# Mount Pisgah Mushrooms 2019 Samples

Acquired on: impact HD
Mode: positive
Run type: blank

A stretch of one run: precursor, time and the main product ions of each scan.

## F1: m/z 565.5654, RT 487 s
1) 134.9816 : 5
2) 176.0462 : 10
3) 267.2556 : 9
4) 281.2833 : 12
5) 282.2656 : 91
6) 283.2747 : 26
7) 284.2756 : 5
8) 291.1809 : 6
9) 299.2932 : 23
10) 300.2965 : 12
11) 309.3178 : 24
12) 310.3004 : 100
13) 311.3040 : 15
14) 327.3254 : 45
15) 563.3691 : 10
16) 565.5605 : 18

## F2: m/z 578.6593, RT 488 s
1) 197.0560 : 2
2) 282.2662 : 5
3) 299.2918 : 4
4) 337.1513 : 2
5) 576.4148 : 4
6) 576.5870 : 2
7) 578.6581 : 100

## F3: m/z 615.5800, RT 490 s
1) 123.0210 : 5
2) 341.1929 : 5
3) 559.5122 : 9
4) 613.3541 : 5
5) 613.5634 : 7
6) 615.5754 : 100

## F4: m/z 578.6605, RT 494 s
1) 109.0391 : 2
2) 111.0191 : 2
3) 169.0678 : 2
4) 282.2648 : 3
5) 575.3920 : 2
6) 576.4197 : 2
7) 578.6584 : 100

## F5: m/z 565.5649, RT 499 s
1) 153.0323 : 5
2) 161.0013 : 6
3) 175.0113 : 5
4) 223.0785 : 6
5) 267.2551 : 11
6) 282.2664 : 100
7) 283.2707 : 28
8) 284.2677 : 6
9) 299.2943 : 38
10) 309.3190 : 15
11) 310.2991 : 97
12) 311.3026 : 48
13) 327.3276 : 28
14) 328.3303 : 6
15) 565.5633 : 11

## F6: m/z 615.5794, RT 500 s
1) 176.0455 : 5
2) 240.0833 : 5
3) 311.3046 : 6
4) 357.0560 : 5
5) 613.4390 : 10
6) 613.5491 : 11
7) 615.5771 : 100

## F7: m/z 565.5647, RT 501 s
1) 267.2548 : 10
2) 281.2811 : 25
3) 282.2664 : 92
4) 283.2711 : 22
5) 298.3332 : 4
6) 299.2935 : 19
7) 300.2995 : 6
8) 309.3168 : 21
9) 310.3003 : 100
10) 311.3020 : 31
11) 327.3240 : 13
12) 328.3333 : 4
13) 329.3333 : 4
14) 363.1638 : 5
15) 547.5486 : 7
16) 562.4896 : 4
17) 563.4122 : 4
18) 565.5643 : 17

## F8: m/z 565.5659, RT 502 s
1) 121.0749 : 3
2) 179.0530 : 3
3) 223.0820 : 3
4) 267.2505 : 5
5) 281.2818 : 23
6) 282.2669 : 100
7) 283.2682 : 28
8) 299.2931 : 20
9) 300.2999 : 6
10) 309.3184 : 17
11) 310.3015 : 85
12) 311.3040 : 16
13) 327.3257 : 31
14) 328.3245 : 5
15) 333.1909 : 3
16) 563.2714 : 3
17) 563.3857 : 3
18) 563.5698 : 3

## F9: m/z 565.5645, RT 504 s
1) 267.2594 : 6
2) 281.2820 : 18
3) 282.2671 : 83
4) 283.2705 : 21
5) 284.2808 : 5
6) 299.2933 : 20
7) 309.3165 : 24
8) 310.2995 : 100
9) 311.3004 : 18
10) 312.3091 : 5
11) 327.3281 : 17
12) 328.3278 : 8
13) 335.1369 : 5
14) 563.3809 : 5
15) 565.5638 : 9

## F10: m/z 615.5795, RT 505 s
1) 282.2658 : 3
2) 283.2751 : 3
3) 613.4297 : 3
4) 613.5557 : 34
5) 615.5776 : 100

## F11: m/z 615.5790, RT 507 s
1) 123.0951 : 4
2) 192.9900 : 5
3) 613.3358 : 4
4) 613.4610 : 3
5) 613.5574 : 27
6) 615.5768 : 100

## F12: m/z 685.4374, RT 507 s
1) 685.3326 : 1
2) 685.4374 : 100

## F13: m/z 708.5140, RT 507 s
1) 439.1989 : 14
2) 440.2019 : 5
3) 495.2622 : 75
4) 496.2665 : 24
5) 497.2675 : 3
6) 551.3262 : 100
7) 552.2666 : 2
8) 552.3287 : 34
9) 553.3362 : 5
10) 607.3903 : 92
11) 608.3929 : 40
12) 609.3945 : 9
13) 663.4540 : 81
14) 664.4592 : 36
15) 665.4593 : 6
16) 666.4635 : 2
17) 708.5067 : 3

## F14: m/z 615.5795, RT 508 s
1) 284.2570 : 4
2) 309.1601 : 4
3) 497.0896 : 4
4) 613.4376 : 4
5) 613.5565 : 17
6) 615.5783 : 100

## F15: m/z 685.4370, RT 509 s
1) 685.4367 : 100

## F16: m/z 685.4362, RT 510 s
1) 685.4362 : 100

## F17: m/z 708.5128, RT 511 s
1) 383.1382 : 2
2) 439.1969 : 15
3) 440.2036 : 4
4) 495.2620 : 76
5) 496.2666 : 24
6) 497.2686 : 5
7) 551.3264 : 100
8) 552.3297 : 35
9) 553.3322 : 8
10) 607.3899 : 98
11) 608.3926 : 42
12) 609.3951 : 9
13) 663.4536 : 83
14) 664.4585 : 40
15) 665.4597 : 8

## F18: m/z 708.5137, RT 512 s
1) 439.1969 : 13
2) 440.1983 : 4
3) 495.2626 : 82
4) 496.2655 : 25
5) 497.2707 : 6
6) 551.3263 : 100
7) 552.3301 : 33
8) 553.3329 : 5
9) 607.3900 : 87
10) 608.3925 : 38
11) 609.3964 : 8
12) 663.4540 : 68
13) 664.4576 : 34
14) 665.4589 : 8

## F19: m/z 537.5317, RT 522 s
1) 281.2830 : 18
2) 282.2672 : 100
3) 283.2700 : 23
4) 299.2932 : 26
5) 300.2956 : 5
6) 537.5267 : 4

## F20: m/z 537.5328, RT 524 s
1) 281.2832 : 16
2) 282.2668 : 100
3) 283.2688 : 20
4) 284.2742 : 4
5) 299.2945 : 17
6) 300.2967 : 6
7) 537.5307 : 4

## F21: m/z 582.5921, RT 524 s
1) 281.2831 : 29
2) 282.2668 : 100
3) 283.2709 : 26
4) 284.2787 : 2
5) 299.2950 : 56
6) 300.2979 : 15
7) 310.2995 : 3
8) 537.5328 : 23
9) 538.5361 : 11
10) 539.5322 : 3
11) 579.6617 : 31
12) 580.6633 : 5

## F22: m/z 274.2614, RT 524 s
1) 88.0478 : 10
2) 106.0601 : 7
3) 173.0963 : 5
4) 179.0660 : 6
5) 230.2339 : 7
6) 254.2329 : 5
7) 256.2495 : 12
8) 274.2609 : 100

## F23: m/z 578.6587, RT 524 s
1) 101.0452 : 2
2) 134.9824 : 2
3) 197.0602 : 2
4) 281.2798 : 14
5) 282.2682 : 72
6) 283.2650 : 4
7) 299.2945 : 27
8) 300.3005 : 3
9) 537.5334 : 11
10) 538.5355 : 3
11) 575.4095 : 3
12) 576.4073 : 3
13) 576.5751 : 2
14) 578.6575 : 100

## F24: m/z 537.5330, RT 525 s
1) 281.2837 : 12
2) 282.2671 : 100
3) 283.2697 : 22
4) 299.2925 : 23
5) 300.2954 : 6
6) 499.2651 : 2
7) 537.5379 : 3

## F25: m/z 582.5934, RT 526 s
1) 113.0405 : 2
2) 162.0312 : 3
3) 281.2829 : 26
4) 282.2676 : 100
5) 283.2713 : 19
6) 284.2737 : 5
7) 299.2942 : 63
8) 300.2929 : 6
9) 537.5315 : 19
10) 538.5422 : 6
11) 578.6575 : 4
12) 579.6647 : 36
13) 580.6658 : 15

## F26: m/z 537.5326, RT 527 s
1) 134.9824 : 2
2) 176.0458 : 4
3) 189.0342 : 3
4) 219.1229 : 3
5) 237.0938 : 3
6) 263.2461 : 3
7) 281.2831 : 16
8) 282.2669 : 100
9) 283.2715 : 20
10) 284.2684 : 2
11) 299.2924 : 20
12) 300.3069 : 2
13) 310.3008 : 3
14) 311.2859 : 3
15) 475.2993 : 2
16) 499.2755 : 5
17) 534.5945 : 2
18) 535.2880 : 2
19) 535.3339 : 3

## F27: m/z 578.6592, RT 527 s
1) 181.1016 : 2
2) 235.1174 : 3
3) 281.2823 : 4
4) 282.2680 : 19
5) 283.2679 : 4
6) 299.2958 : 9
7) 300.2995 : 3
8) 537.5372 : 6
9) 575.4104 : 4
10) 576.4179 : 3
11) 576.5773 : 3
12) 578.6600 : 100

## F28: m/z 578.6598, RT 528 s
1) 162.0318 : 2
2) 179.0839 : 2
3) 281.2841 : 4
4) 282.2661 : 14
5) 441.2933 : 2
6) 537.5315 : 4
7) 575.4244 : 4
8) 578.6564 : 100

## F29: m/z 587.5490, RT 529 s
1) 123.0185 : 9
2) 584.5838 : 5
3) 585.4771 : 4
4) 585.6027 : 5
5) 587.5487 : 100

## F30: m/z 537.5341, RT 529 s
1) 132.9658 : 8
2) 162.0340 : 5
3) 256.2489 : 10
4) 264.2502 : 5
5) 281.2822 : 21
6) 282.2680 : 100
7) 283.2668 : 25
8) 299.2958 : 25
9) 499.2615 : 10
10) 537.5276 : 5

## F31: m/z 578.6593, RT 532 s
1) 181.1026 : 3
2) 209.0630 : 3
3) 237.0952 : 3
4) 281.2828 : 4
5) 282.2656 : 8
6) 291.2174 : 3
7) 299.2886 : 3
8) 575.4229 : 5
9) 578.6587 : 100

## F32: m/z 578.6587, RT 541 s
1) 175.0124 : 4
2) 179.0837 : 2
3) 282.2666 : 8
4) 299.2959 : 6
5) 575.4048 : 5
6) 576.4111 : 3
7) 578.6586 : 100

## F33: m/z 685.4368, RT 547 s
1) 80.9209 : 3
2) 216.9053 : 4
3) 226.9349 : 3
4) 683.4257 : 3
5) 683.6323 : 5
6) 685.4399 : 100

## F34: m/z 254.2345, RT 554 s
1) 72.0509 : 10
2) 83.0587 : 7
3) 97.0751 : 7
4) 109.0765 : 7
5) 137.1134 : 10
6) 198.0856 : 5
7) 210.2069 : 10
8) 212.2216 : 100
9) 213.2288 : 6

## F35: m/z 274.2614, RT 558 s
1) 70.0351 : 3
2) 88.0481 : 10
3) 89.0506 : 2
4) 102.0631 : 3
5) 106.0636 : 7
6) 230.1249 : 3
7) 230.2376 : 3
8) 231.1176 : 2
9) 254.2352 : 6
10) 256.2492 : 24
11) 257.2506 : 4
12) 272.3125 : 2
13) 274.2606 : 100

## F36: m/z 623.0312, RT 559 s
1) 289.9303 : 10
2) 291.9286 : 5
3) 331.9496 : 9
4) 333.9360 : 6
5) 351.9469 : 9
6) 393.9621 : 18
7) 413.9706 : 13
8) 415.9634 : 13
9) 455.9853 : 14
10) 457.9809 : 5
11) 475.9941 : 18
12) 477.9836 : 32
13) 540.0039 : 89
14) 541.0078 : 8
15) 558.0157 : 38
16) 623.0318 : 100

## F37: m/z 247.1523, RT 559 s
1) 107.0356 : 8
2) 121.9474 : 2
3) 124.0640 : 100
4) 135.9492 : 6
5) 137.9446 : 2
6) 148.0661 : 18
7) 149.0651 : 2
8) 165.0921 : 12
9) 166.0980 : 2
10) 245.1276 : 2

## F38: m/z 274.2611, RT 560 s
1) 88.0498 : 4
2) 106.0594 : 8
3) 176.8796 : 4
4) 196.8940 : 4
5) 230.2329 : 4
6) 256.2478 : 15
7) 274.2618 : 100

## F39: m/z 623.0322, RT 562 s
1) 204.9566 : 5
2) 267.9276 : 4
3) 289.9347 : 4
4) 331.9438 : 9
5) 373.9584 : 4
6) 393.9625 : 15
7) 413.9692 : 9
8) 415.9670 : 11
9) 455.9835 : 12
10) 457.9757 : 4
11) 475.9887 : 17
12) 477.9853 : 37
13) 540.0035 : 74
14) 541.0056 : 9
15) 558.0137 : 24
16) 623.0314 : 100

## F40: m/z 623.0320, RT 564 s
1) 287.9347 : 4
2) 289.9313 : 6
3) 291.9251 : 4
4) 292.9138 : 4
5) 331.9434 : 11
6) 351.9522 : 7
7) 393.9627 : 16
8) 413.9694 : 13
9) 415.9674 : 11
10) 455.9826 : 13
11) 457.9771 : 5
12) 475.9876 : 16
13) 477.9843 : 32
14) 478.9761 : 4
15) 540.0032 : 79
16) 541.0050 : 9
17) 558.0152 : 29
18) 623.0308 : 100

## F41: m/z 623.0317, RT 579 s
1) 269.9243 : 4
2) 289.9326 : 6
3) 291.9274 : 4
4) 331.9431 : 10
5) 351.9520 : 9
6) 353.9471 : 4
7) 373.9574 : 4
8) 393.9641 : 18
9) 413.9721 : 12
10) 415.9676 : 14
11) 455.9816 : 18
12) 457.9764 : 5
13) 475.9886 : 21
14) 477.9853 : 33
15) 478.9826 : 4
16) 540.0038 : 81
17) 541.0045 : 9
18) 558.0145 : 30
19) 623.0315 : 100

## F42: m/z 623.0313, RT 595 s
1) 269.9235 : 5
2) 289.9327 : 6
3) 290.9136 : 5
4) 331.9463 : 7
5) 351.9509 : 7
6) 353.9494 : 4
7) 373.9543 : 4
8) 393.9630 : 19
9) 395.9579 : 5
10) 413.9694 : 12
11) 415.9652 : 14
12) 455.9825 : 21
13) 457.9827 : 5
14) 475.9889 : 19
15) 477.9852 : 32
16) 540.0033 : 91
17) 541.0045 : 10
18) 558.0132 : 29
19) 623.0313 : 100

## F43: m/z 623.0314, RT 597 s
1) 289.9312 : 4
2) 291.9278 : 4
3) 292.9119 : 5
4) 331.9430 : 9
5) 351.9505 : 6
6) 353.9458 : 5
7) 393.9626 : 19
8) 395.9595 : 5
9) 413.9721 : 10
10) 415.9682 : 11
11) 455.9817 : 17
12) 457.9771 : 6
13) 475.9882 : 17
14) 477.9837 : 34
15) 478.9814 : 5
16) 540.0049 : 87
17) 541.0076 : 9
18) 558.0148 : 28
19) 623.0321 : 100

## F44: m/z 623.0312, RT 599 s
1) 289.9315 : 5
2) 331.9444 : 10
3) 333.9387 : 4
4) 351.9512 : 8
5) 353.9493 : 4
6) 393.9655 : 18
7) 413.9695 : 16
8) 415.9663 : 12
9) 455.9800 : 15
10) 457.9791 : 6
11) 475.9902 : 17
12) 477.9848 : 36
13) 540.0049 : 95
14) 541.0059 : 11
15) 558.0150 : 26
16) 623.0327 : 100

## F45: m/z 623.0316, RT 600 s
1) 125.9683 : 5
2) 287.9341 : 4
3) 289.9306 : 5
4) 291.9263 : 4
5) 329.9481 : 5
6) 331.9455 : 8
7) 351.9497 : 10
8) 353.9479 : 4
9) 393.9637 : 19
10) 413.9734 : 12
11) 415.9658 : 11
12) 455.9822 : 17
13) 457.9768 : 6
14) 475.9902 : 18
15) 477.9850 : 28
16) 540.0033 : 87
17) 541.0058 : 8
18) 558.0170 : 26
19) 623.0313 : 100
